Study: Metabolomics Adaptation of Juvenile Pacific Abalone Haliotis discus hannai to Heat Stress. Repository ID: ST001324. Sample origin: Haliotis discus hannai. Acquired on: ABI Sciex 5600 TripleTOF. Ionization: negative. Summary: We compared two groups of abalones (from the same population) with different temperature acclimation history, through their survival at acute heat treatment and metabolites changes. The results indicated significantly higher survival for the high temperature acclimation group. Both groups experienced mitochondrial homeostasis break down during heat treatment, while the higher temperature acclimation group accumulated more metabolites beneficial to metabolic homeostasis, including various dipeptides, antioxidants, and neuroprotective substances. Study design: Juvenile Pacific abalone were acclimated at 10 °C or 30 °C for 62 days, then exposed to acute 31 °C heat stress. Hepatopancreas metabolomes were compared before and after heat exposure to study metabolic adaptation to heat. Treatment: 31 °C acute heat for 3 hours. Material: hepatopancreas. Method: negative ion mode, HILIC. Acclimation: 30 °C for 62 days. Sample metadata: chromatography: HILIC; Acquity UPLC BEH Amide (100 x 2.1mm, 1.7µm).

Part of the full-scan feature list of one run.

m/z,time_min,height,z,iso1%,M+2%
372.171,2.31,3.1e3,-,-,-
835.542,2.31,2.7e3,-,-,-
416.250,2.31,2.6e3,-,-,-
699.346,2.31,2.2e3,-,-,-
1101.606,2.31,1.5e3,-,-,-
549.274,2.31,1.5e3,-,-,-
720.343,2.31,1.5e3,-,-,-
834.550,2.31,1.5e3,-,-,-
644.278,2.32,1.4e4,1,37,23
481.792,2.32,1.3e4,1,49,-
993.615,2.32,1.1e4,1,42,-
590.353,2.32,9.3e3,-,-,-
541.258,2.32,6.4e3,1,31,-
581.273,2.32,5.4e3,-,-,-
692.346,2.32,4.9e3,1,33,-
935.659,2.32,4.8e3,1,57,-
555.313,2.32,4.4e3,-,-,-
579.273,2.32,3.2e3,-,-,-
231.020,2.32,3.1e3,-,-,-
708.336,2.32,2.5e3,-,-,-
859.541,2.32,2.4e3,-,-,-
1128.593,2.32,2.0e3,-,-,-
261.068,2.32,2.0e3,-,-,-
513.353,2.32,2.0e3,-,-,-
604.291,2.32,2.0e3,-,-,-
136.899,2.32,1.6e3,-,-,-
559.204,2.32,1.6e3,-,-,-
220.157,2.32,1.6e3,-,-,-
639.297,2.32,1.6e3,-,-,-
712.317,2.32,1.6e3,-,-,-
644.286,2.33,1.2e4,1,43,-
970.612,2.33,1.1e4,-,-,-
629.267,2.33,9.8e3,-,-,-
511.375,2.33,9.0e3,1,52,-
517.283,2.33,7.0e3,-,-,-
125.969,2.33,6.6e3,-,-,-
507.296,2.33,6.5e3,-,-,-
759.543,2.33,6.4e3,-,-,-
991.598,2.33,6.4e3,-,-,-
690.337,2.33,6.3e3,1,40,73
1005.561,2.33,5.0e3,1,52,-
582.276,2.33,4.0e3,-,-,-
660.247,2.33,3.0e3,-,-,-
704.343,2.33,2.6e3,-,-,-
1150.579,2.33,2.4e3,-,-,-
572.344,2.33,2.3e3,-,-,-
709.342,2.33,2.2e3,-,-,-
1015.611,2.33,2.2e3,-,-,-
341.216,2.33,2.0e3,-,-,-
269.115,2.33,1.6e3,-,-,-
1135.567,2.33,1.6e3,-,-,-
706.282,2.33,1.6e3,-,-,-
225.038,2.34,5.7e3,-,-,-
773.468,2.34,4.9e3,-,-,-
349.891,2.34,3.9e3,-,-,-
1065.577,2.34,2.8e3,-,-,-
377.069,2.34,2.5e3,-,-,-
730.330,2.34,2.0e3,-,-,-
444.122,2.34,1.6e3,-,-,-
1011.573,2.34,1.6e3,-,-,-
625.296,2.34,1.6e3,-,-,-
527.267,2.34,1.6e3,-,-,-
123.984,2.35,9.4e3,-,-,-
521.256,2.35,3.6e3,-,-,-
533.281,2.35,3.6e3,-,-,-
200.139,2.35,3.3e3,-,-,-
593.351,2.35,3.3e3,-,-,-
745.524,2.35,2.4e3,-,-,-
814.579,2.35,2.3e3,-,-,-
580.276,2.35,2.3e3,-,-,-
836.550,2.35,2.2e3,-,-,-
303.903,2.35,2.0e3,-,-,-
857.531,2.35,2.0e3,-,-,-
602.296,2.35,1.7e3,-,-,-
165.049,2.35,1.6e3,-,-,-
246.029,2.35,1.6e3,-,-,-
311.056,2.35,1.6e3,-,-,-
413.144,2.36,6.1e3,-,-,-
298.977,2.36,4.2e3,-,-,-
216.037,2.36,3.7e3,-,-,-
209.059,2.36,2.9e3,-,-,-
631.274,2.36,2.4e3,-,-,-
461.263,2.36,2.2e3,-,-,-
756.524,2.36,2.0e3,-,-,-
144.965,2.36,1.9e3,-,-,-
250.051,2.36,1.9e3,-,-,-
730.506,2.37,8.5e3,1,45,-
503.267,2.37,4.8e3,-,-,-
171.148,2.37,4.0e3,-,-,-
173.018,2.37,4.0e3,-,-,-
244.041,2.37,3.4e3,-,-,-
460.262,2.37,3.4e3,-,-,-
229.167,2.37,3.2e3,-,-,-
77.973,2.37,2.7e3,-,-,-
283.965,2.37,2.4e3,-,-,-
414.231,2.37,2.3e3,-,-,-
312.189,2.37,2.2e3,-,-,-
270.194,2.37,2.2e3,-,-,-
85.033,2.37,2.0e3,-,-,-
373.219,2.37,1.6e3,-,-,-
